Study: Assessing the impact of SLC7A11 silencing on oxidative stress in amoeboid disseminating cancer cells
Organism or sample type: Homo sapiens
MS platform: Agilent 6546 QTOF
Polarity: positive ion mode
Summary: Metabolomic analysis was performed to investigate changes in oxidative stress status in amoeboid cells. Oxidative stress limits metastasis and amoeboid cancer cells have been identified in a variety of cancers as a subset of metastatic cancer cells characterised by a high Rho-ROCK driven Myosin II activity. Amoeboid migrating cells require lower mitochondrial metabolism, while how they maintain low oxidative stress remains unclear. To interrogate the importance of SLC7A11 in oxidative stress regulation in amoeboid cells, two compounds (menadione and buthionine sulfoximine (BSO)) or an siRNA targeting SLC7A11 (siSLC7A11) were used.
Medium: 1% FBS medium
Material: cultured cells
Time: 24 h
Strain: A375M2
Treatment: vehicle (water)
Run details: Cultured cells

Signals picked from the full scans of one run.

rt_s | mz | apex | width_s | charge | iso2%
616 | 781.513 | 6.6e3 | 5 | - | -
616 | 781.604 | 6.5e3 | 6 | - | -
616 | 859.462 | 6.4e3 | 10 | - | -
616 | 1071.961 | 6.2e3 | 6 | - | -
616 | 859.561 | 5.9e3 | 7 | - | -
616 | 857.969 | 5.8e3 | 7 | - | -
616 | 1224.376 | 5.6e3 | 9 | - | -
616 | 123.116 | 5.6e3 | 10 | - | -
616 | 501.760 | 5.6e3 | 4 | - | -
616 | 604.349 | 5.6e3 | 4 | - | -
617 | 629.311 | 2.7e4 | 5 | 1 | -
617 | 609.305 | 2.4e4 | 7 | 1 | -
617 | 779.607 | 1.9e4 | 7 | - | -
617 | 857.367 | 1.9e4 | 8 | - | -
617 | 857.567 | 1.5e4 | 9 | - | -
617 | 857.167 | 1.4e4 | 6 | 2 | -
617 | 779.431 | 1.3e4 | 10 | - | -
617 | 583.290 | 1.3e4 | 5 | 1 | -
617 | 859.662 | 9.8e3 | 6 | - | -
617 | 194.078 | 9.1e3 | 5 | - | -
617 | 1071.324 | 7.9e3 | 8 | 2 | -
617 | 952.300 | 7.6e3 | 12 | 3 | -
617 | 457.732 | 7.3e3 | 11 | - | -
617 | 779.242 | 6.8e3 | 6 | - | -
617 | 476.766 | 6.7e3 | 6 | - | -
617 | 1074.331 | 5.8e3 | 7 | - | -
617 | 955.292 | 5.6e3 | 8 | - | -
617 | 781.423 | 5.5e3 | 7 | - | -
618 | 479.243 | 3.3e4 | 7 | 2 | -
618 | 103.955 | 1.5e4 | 15 | - | -
618 | 475.234 | 1.4e4 | 8 | - | -
618 | 790.882 | 1.2e4 | 8 | - | -
618 | 869.972 | 1.1e4 | 9 | - | -
618 | 714.559 | 9.8e3 | 9 | 3 | -
618 | 714.639 | 8.1e3 | 8 | - | -
618 | 390.158 | 7.7e3 | 4 | - | -
618 | 1071.703 | 7.5e3 | 9 | - | -
618 | 1071.587 | 6.9e3 | 14 | - | -
618 | 791.161 | 6.9e3 | 13 | - | -
618 | 857.765 | 6.7e3 | 16 | - | -
618 | 468.252 | 6.4e3 | 8 | - | -
618 | 830.591 | 6.3e3 | 6 | - | -
618 | 857.069 | 6.1e3 | 12 | - | -
618 | 714.469 | 6.1e3 | 5 | 3 | -
618 | 857.864 | 5.8e3 | 10 | - | -
618 | 744.441 | 5.6e3 | 13 | - | -
619 | 935.499 | 2.5e4 | 7 | 1 | 14
619 | 713.332 | 1.6e4 | 5 | - | -
619 | 869.869 | 1.0e4 | 9 | - | -
619 | 870.174 | 9.2e3 | 9 | - | -
619 | 869.774 | 8.8e3 | 7 | 2 | -
619 | 565.279 | 8.7e3 | 5 | - | -
619 | 869.763 | 6.9e3 | 8 | 2 | -
619 | 966.194 | 6.6e3 | 8 | - | -
619 | 966.294 | 6.3e3 | 11 | 3 | -
619 | 312.153 | 6.2e3 | 5 | - | -
619 | 859.768 | 5.9e3 | 11 | - | -
619 | 791.153 | 5.9e3 | 7 | - | -
619 | 955.076 | 5.9e3 | 9 | - | -
619 | 725.064 | 5.5e3 | 6 | - | -
620 | 870.072 | 1.1e4 | 8 | - | -
620 | 790.793 | 8.6e3 | 11 | - | -
620 | 966.412 | 8.4e3 | 9 | - | -
620 | 521.255 | 7.7e3 | 10 | - | -
620 | 675.376 | 6.7e3 | 5 | - | -
621 | 210.109 | 1.0e4 | 4 | - | -
621 | 791.067 | 9.0e3 | 11 | - | -
621 | 404.199 | 8.1e3 | 5 | - | -
621 | 374.914 | 7.0e3 | 56 | - | -
621 | 515.021 | 6.3e3 | 4 | - | -
621 | 520.791 | 6.0e3 | 6 | - | -
621 | 966.307 | 5.7e3 | 6 | - | -
621 | 1087.089 | 5.6e3 | 13 | - | -
622 | 471.058 | 3.4e4 | 6 | - | -
622 | 127.086 | 3.3e4 | 5 | - | -
622 | 229.153 | 3.3e4 | 5 | - | -
622 | 113.070 | 3.1e4 | 5 | - | -
622 | 144.065 | 2.1e4 | 4 | - | -
622 | 112.111 | 1.6e4 | 5 | - | -
622 | 295.095 | 1.5e4 | 5 | - | -
622 | 158.117 | 1.5e4 | 5 | - | -
622 | 493.039 | 1.3e4 | 6 | - | -
622 | 183.148 | 1.2e4 | 5 | - | -
622 | 457.069 | 1.0e4 | 5 | - | -
622 | 141.101 | 9.6e3 | 4 | - | -
622 | 490.265 | 9.4e3 | 6 | 2 | -
622 | 790.975 | 8.2e3 | 10 | - | -
622 | 396.894 | 8.0e3 | 85 | - | -
622 | 869.873 | 8.0e3 | 7 | - | -
622 | 325.122 | 7.7e3 | 4 | - | -
622 | 974.569 | 7.5e3 | 6 | - | -
622 | 966.743 | 7.0e3 | 8 | - | -
622 | 421.202 | 6.4e3 | 5 | - | -
622 | 350.205 | 5.7e3 | 4 | - | -
622 | 455.080 | 5.7e3 | 4 | - | -
622 | 341.101 | 5.7e3 | 5 | - | -
622 | 509.005 | 5.5e3 | 4 | - | -
622 | 499.054 | 5.5e3 | 4 | - | -
623 | 979.524 | 2.8e4 | 6 | 1 | 18
623 | 357.212 | 1.2e4 | 5 | - | -
